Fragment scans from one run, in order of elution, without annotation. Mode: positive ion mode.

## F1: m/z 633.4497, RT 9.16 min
ProductMz	Rel. Int. (%)
109.101	39
119.085	38
121.101	47
129.056	38
135.118	47
141.068	42
145.102	49
149.094	36
161.130	72
169.100	51
173.134	53
175.146	66
187.116	31
201.163	70
213.160	38
215.180	43
226.162	40
226.951	76
237.162	41
239.177	34
243.215	42
255.173	40
257.188	73
265.189	34
267.209	55
285.224	70
323.237	33
331.225	85
332.225	35
335.267	49
359.255	63
361.270	49
435.307	36
541.403	41
615.437	49
633.445	100

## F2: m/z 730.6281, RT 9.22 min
ProductMz	Rel. Int. (%)
90.973	4
135.076	6
151.074	4
158.965	6
226.952	11
238.110	6
239.959	4
253.110	5
264.951	7
265.142	5
277.135	4
286.045	4
320.861	4
320.889	6
336.931	6
358.320	6
360.330	4
361.250	5
361.298	4
362.271	5
363.248	5
365.178	4
382.835	4
393.212	4
393.296	100
394.203	4
394.303	29
395.303	14
398.833	4
413.883	6
434.328	4
444.318	6
446.321	5
499.080	4
550.088	5
591.765	6

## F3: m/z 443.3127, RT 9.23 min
ProductMz	Rel. Int. (%)
125.000	7
135.081	12
137.054	8
176.065	11
179.144	12
184.893	8
267.054	10
285.134	10
290.176	10
294.139	9
333.238	11
353.129	9
368.193	9
369.298	9
372.298	8
385.820	7
387.115	12
389.297	13
390.322	8
392.754	8
395.203	8
395.279	5
399.241	11
411.286	100
411.417	5
412.288	51
413.301	18
413.907	5
422.171	5
438.444	14
441.324	7
443.317	78

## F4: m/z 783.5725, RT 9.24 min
ProductMz	Rel. Int. (%)
102.066	3
135.007	3
184.074	23
185.073	3
211.940	4
226.949	6
263.227	3
310.305	3
310.929	3
391.293	3
393.297	100
394.301	23
395.302	5
397.196	3
410.316	3
411.276	3
412.269	3
413.265	63
414.147	4
414.269	13
415.260	3
417.299	3
424.899	3
445.326	2
513.345	3
514.900	3
560.396	3
560.471	2
562.112	3
572.855	3
709.236	2
729.470	3
729.508	3
730.508	3
764.563	4
765.574	3

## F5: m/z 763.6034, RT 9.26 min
ProductMz	Rel. Int. (%)
90.976	4
158.967	3
183.955	3
184.072	45
200.951	7
201.957	3
216.917	5
226.952	5
259.924	3
320.857	3
336.918	6
341.189	4
353.902	4
362.914	4
371.162	3
388.867	5
389.098	3
390.934	3
393.297	100
393.972	3
394.297	31
394.348	4
394.376	4
394.760	3
395.135	3
395.303	5
396.949	3
397.021	3
404.907	4
420.916	4
422.874	3
422.915	4
443.333	3
505.336	3
561.370	3
730.539	3

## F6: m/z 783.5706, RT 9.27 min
ProductMz	Rel. Int. (%)
135.002	11
146.982	9
147.004	11
158.962	14
173.128	9
184.073	96
200.953	10
226.955	8
288.924	11
291.887	9
362.923	10
375.322	10
378.915	16
389.428	10
393.296	100
394.296	22
395.286	12
395.313	15
396.276	8
409.280	13
413.268	63
413.344	8
414.269	22
416.262	10
443.324	19
449.353	9
479.360	13
534.848	10
540.047	10
582.881	13
694.897	10
702.293	11
762.977	9
764.556	27
765.563	19
780.562	20

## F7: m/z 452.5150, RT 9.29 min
ProductMz	Rel. Int. (%)
165.174	9
183.197	11
184.895	13
189.020	8
214.252	6
229.278	10
243.281	16
252.876	9
256.296	11
287.015	11
299.198	15
301.146	16
314.109	15
321.178	14
333.161	12
339.214	14
363.173	17
365.201	13
367.227	13
385.163	5
414.146	15
449.286	5
450.320	5
452.513	100

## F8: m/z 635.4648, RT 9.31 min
ProductMz	Rel. Int. (%)
121.101	39
123.080	18
131.085	28
133.101	20
135.121	23
137.134	22
143.084	30
147.118	25
157.101	18
159.116	43
163.112	19
163.148	21
171.117	23
181.099	26
185.131	23
187.154	20
213.161	32
226.950	19
259.204	39
268.213	20
270.195	19
277.165	26
285.220	37
309.250	20
331.226	28
332.235	29
333.240	60
355.256	21
359.255	36
361.275	19
367.294	25
511.333	24
543.415	24
599.439	20
617.465	27
635.464	100

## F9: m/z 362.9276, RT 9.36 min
ProductMz	Rel. Int. (%)
90.978	100
104.964	80
127.073	92
137.096	41
138.097	58
146.103	67
150.126	74
158.966	73
163.147	56
183.976	68
191.092	79
193.169	86
215.022	65
305.207	59
307.234	55
346.159	68
361.143	80
361.237	94

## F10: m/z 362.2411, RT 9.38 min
ProductMz	Rel. Int. (%)
95.085	14
102.954	8
109.064	12
109.097	8
111.079	9
123.077	18
134.099	8
135.077	9
135.117	8
136.077	9
158.964	17
160.974	6
177.128	9
179.142	10
180.144	10
193.169	6
213.161	8
223.089	9
226.953	14
232.075	6
237.070	8
240.064	8
254.858	8
260.210	7
275.200	8
284.203	8
289.224	7
305.211	11
321.253	7
331.271	9
333.243	13
334.237	9
342.204	7
344.254	13
360.315	8
362.240	100

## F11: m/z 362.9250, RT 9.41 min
ProductMz	Rel. Int. (%)
109.060	21
123.080	20
123.113	30
133.096	23
135.078	20
147.115	28
150.111	29
158.966	100
159.108	21
163.150	31
165.128	29
168.144	28
177.121	45
179.141	76
180.152	22
193.119	26
204.992	18
205.163	52
206.165	23
226.944	28
227.957	27
251.204	27
305.218	20
307.224	36
320.910	30
321.270	20
329.863	20
331.259	32
332.275	28
333.234	26
334.246	32
346.277	20
361.165	49
361.243	72
361.328	29
361.373	25

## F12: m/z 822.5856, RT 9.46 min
ProductMz	Rel. Int. (%)
158.967	18
159.073	12
184.077	26
207.908	13
226.952	13
239.925	11
242.918	11
275.897	10
327.906	11
328.913	12
346.062	14
377.089	11
382.990	16
393.282	13
401.945	17
410.867	11
421.909	12
468.912	10
498.906	12
526.056	11
605.765	14
618.324	19
676.507	13
687.478	11
689.488	15
694.451	11
736.927	12
754.403	14
763.508	100
764.513	43
765.508	30
766.548	12
819.493	17
820.504	20
820.596	12
822.573	36

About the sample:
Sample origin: Acropora yongei
Instrument: maXis
Extract: 70% methanol
Method: C18 UPLC, positive ESI, maXis Q-TOF
Material: coral tissue extract
Title: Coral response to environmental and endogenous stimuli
